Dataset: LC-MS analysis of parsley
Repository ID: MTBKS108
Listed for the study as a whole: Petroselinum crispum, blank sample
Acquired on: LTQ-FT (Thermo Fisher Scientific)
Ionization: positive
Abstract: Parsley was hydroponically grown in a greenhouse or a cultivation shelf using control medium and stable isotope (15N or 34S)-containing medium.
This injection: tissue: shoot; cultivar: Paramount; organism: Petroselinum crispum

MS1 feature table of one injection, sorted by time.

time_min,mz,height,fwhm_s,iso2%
37.77,371.2066,4.4e4,13,-
37.77,260.1511,3.9e4,13,-
37.77,525.2521,3.7e4,15,-
37.77,526.2395,3.2e4,20,-
37.77,650.0562,2.9e4,28,-
37.77,480.4819,2.6e4,35,-
37.80,341.2170,9.5e4,13,-
37.80,370.2073,3.8e4,7,-
37.80,684.3444,3.0e4,11,-
37.80,445.2069,2.8e4,47,-
37.83,344.2279,9.0e4,15,-
37.83,343.1751,5.0e4,13,-
37.83,526.2456,3.7e4,18,-
37.83,327.2012,2.7e4,13,-
37.83,283.1540,2.6e4,16,-
37.86,481.2475,7.7e4,34,-
37.89,295.1024,2.6e4,15,-
37.92,389.2170,7.8e4,16,-
37.95,608.3312,6.5e4,11,-
37.95,882.3971,5.3e4,16,14
37.95,527.2522,4.8e4,12,-
37.95,545.2630,3.9e4,11,-
37.95,485.2231,2.8e4,16,-
37.95,1381.3246,2.6e4,24,-
37.95,736.7239,2.4e4,14,-
37.98,801.2245,1.1e5,13,10
37.98,521.2598,3.8e4,30,-
38.01,416.2856,9.1e4,17,-
38.01,650.0621,3.7e4,28,-
38.01,194.1267,3.5e4,13,-
38.01,403.1598,2.9e4,11,-
38.01,690.6895,2.8e4,13,-
38.01,209.1537,2.7e4,13,-
38.04,940.4400,1.2e5,15,13
38.04,265.0919,9.0e4,13,-
38.04,667.2450,6.5e4,11,-
38.04,420.1789,4.3e4,20,-
38.04,581.6061,2.8e4,13,-
38.07,535.2025,8.7e4,15,-
38.07,210.0928,7.2e4,17,-
38.07,295.1024,6.3e4,11,-
38.07,462.1972,5.6e4,17,-
38.07,140.0639,5.2e4,15,-
38.07,673.2710,5.0e4,11,-
38.07,552.2291,4.8e4,11,-
38.07,843.2694,4.4e4,15,-
38.07,427.1448,3.7e4,10,-
38.07,448.2180,3.6e4,15,-
38.07,411.1680,3.3e4,13,-
38.07,805.3128,3.2e4,15,-
38.07,210.0949,3.0e4,19,-
38.07,799.2877,2.8e4,9,-
38.10,441.1159,8.6e4,20,7
38.10,581.6172,3.7e4,17,-
38.10,526.2269,3.3e4,21,-
38.10,615.2500,3.1e4,13,-
38.10,776.2982,2.7e4,17,-
38.14,374.1447,2.5e4,21,-
38.17,483.2803,6.8e4,13,-
38.17,232.3918,3.7e4,8,-
38.17,613.9316,2.6e4,28,-
38.17,480.4702,2.4e4,13,-
38.20,717.2557,4.8e4,11,-
38.20,531.2240,3.6e4,17,-
38.20,581.6221,3.4e4,12,-
38.20,650.0418,3.3e4,23,-
38.20,884.4132,3.1e4,15,-
38.20,434.2023,2.7e4,17,-
38.20,425.1739,2.5e4,15,-
38.20,877.3665,2.4e4,12,-
38.23,697.1391,8.6e4,17,6
38.23,348.5798,6.9e4,9,-
38.23,1053.2690,2.6e4,13,-
38.26,465.2333,5.7e4,27,-
38.26,232.3920,5.4e4,10,-
38.26,821.3403,4.6e4,11,-
38.26,348.5860,3.4e4,13,-
38.26,354.1759,3.1e4,19,-
38.29,315.1028,5.2e4,13,-
38.29,875.3513,3.3e4,12,-
38.33,447.2227,6.4e4,14,-
38.33,797.3402,4.0e4,12,-
38.33,518.2447,3.6e4,17,20
38.33,333.1908,3.6e4,21,-
38.36,315.1803,3.1e4,14,-
38.39,309.1908,1.2e5,14,-
38.39,578.2478,6.0e4,14,-
38.39,627.1927,4.8e4,16,-
38.39,528.1926,4.4e4,21,-
38.39,183.0862,2.5e4,66,-
38.39,573.2758,2.4e4,14,-
38.39,599.1774,2.4e4,12,-
38.43,348.2018,3.6e4,16,-
38.43,703.3153,3.1e4,12,-
38.43,644.2190,2.6e4,14,-
38.43,881.4596,2.4e4,12,-
38.46,478.1921,8.4e4,16,-
38.46,454.2284,3.9e4,17,-
38.46,425.0926,3.4e4,19,-
38.46,673.2838,3.3e4,12,-
38.49,371.2065,1.2e5,13,-
38.49,611.1609,3.7e4,12,-
38.49,510.2183,2.6e4,13,-
38.55,526.2495,3.4e4,23,-
38.55,456.2075,3.1e4,9,-
38.58,351.1236,3.1e4,13,-
38.61,358.2257,9.4e4,14,-
38.61,295.1572,9.0e4,14,-
38.61,561.2182,3.3e4,24,-
38.61,427.1236,3.2e4,20,-
38.61,526.2159,2.6e4,5,-
38.64,201.1157,2.8e4,5,-
38.67,430.2648,1.1e5,18,-
38.67,402.2268,3.0e4,20,-
38.67,201.1164,2.9e4,15,-
38.67,727.1160,2.3e4,13,-
38.70,242.3957,1.2e5,13,-
38.70,1453.3392,8.1e4,13,28
38.70,363.5915,6.7e4,17,-
38.70,581.6379,3.7e4,16,-
38.70,563.2866,3.4e4,13,-
38.70,526.2409,3.4e4,13,-
38.70,345.1374,3.3e4,10,-
38.70,650.0618,3.2e4,15,-
38.70,1247.3679,2.7e4,13,-
38.73,1381.2986,2.4e4,72,-
38.76,417.1758,3.6e4,17,-
38.80,348.2018,5.0e4,37,-
38.80,526.2254,3.3e4,22,-
38.80,554.2447,2.9e4,13,16
38.86,309.1908,7.7e4,11,-
38.86,484.2756,6.9e4,13,-
38.86,209.1537,4.2e4,15,-
38.86,741.2036,3.3e4,11,-
38.86,449.2383,2.3e4,11,-
38.89,645.2556,1.2e5,13,-
38.89,571.2787,3.3e4,13,-
38.89,652.3574,3.3e4,11,-
38.89,829.2044,3.0e4,13,-
38.89,188.1108,3.0e4,7,-
38.89,209.1528,2.6e4,16,-
38.92,382.2073,4.6e4,19,-
38.92,757.2191,2.6e4,12,-
38.95,592.3544,1.0e5,15,-
38.95,385.2433,7.3e4,13,-
38.95,282.1608,4.4e4,12,-
38.95,404.2280,3.3e4,19,13
38.95,404.1554,3.2e4,16,-
38.97,547.2967,6.3e4,13,-
38.97,355.0977,4.1e4,13,-
38.97,549.1245,4.0e4,17,-
38.97,526.2325,3.4e4,52,-
39.01,267.0808,9.1e4,7,-
39.01,400.6189,5.5e4,10,-
39.01,526.2164,3.3e4,6,-
39.01,183.0863,2.8e4,11,-
39.01,613.9173,2.5e4,8,-
39.04,595.1664,6.8e4,19,-
39.04,482.2600,6.5e4,14,-
39.07,581.6236,3.6e4,34,-
39.07,650.0492,3.0e4,30,-
39.07,183.0863,2.8e4,12,-
39.11,354.1759,3.1e4,21,-
39.11,363.1649,2.9e4,12,-
39.11,284.1704,2.6e4,19,-
39.14,333.1906,6.1e4,6,-
39.14,650.0428,3.0e4,21,-
39.17,365.1028,4.5e4,17,-
39.17,522.2185,2.8e4,21,-
39.17,450.1971,2.5e4,28,-
39.20,344.1735,1.1e5,15,3
39.20,638.3595,9.7e4,15,-
39.20,372.2048,6.0e4,17,-
39.20,389.2171,4.9e4,35,-
39.20,521.2595,4.4e4,15,-
39.20,309.1363,2.6e4,15,-
39.23,463.1399,9.6e4,11,-
39.23,561.2178,4.6e4,13,-
39.23,581.6297,3.3e4,9,-
39.26,726.4119,7.6e4,13,-
39.26,536.2734,3.9e4,17,-
39.26,665.3745,3.8e4,11,-
39.26,661.3065,3.2e4,13,-
39.26,575.2498,2.5e4,17,-
39.26,367.0788,2.5e4,15,-
39.29,415.2537,1.3e5,15,-
39.29,453.2096,1.2e5,13,6
39.29,460.3116,5.3e4,15,-
39.29,216.1397,2.6e4,13,-
39.29,315.1802,2.4e4,19,-
39.32,483.2801,4.4e4,13,-
39.32,371.2275,3.5e4,13,-
39.32,581.6112,3.1e4,33,-
39.32,650.0325,2.7e4,20,-
39.32,409.1835,2.5e4,11,-
39.39,526.2497,9.6e4,39,-
39.42,622.2739,3.3e4,14,-
39.42,183.0864,2.5e4,21,-
39.45,535.1085,1.0e5,14,-
39.45,348.5798,5.6e4,12,-
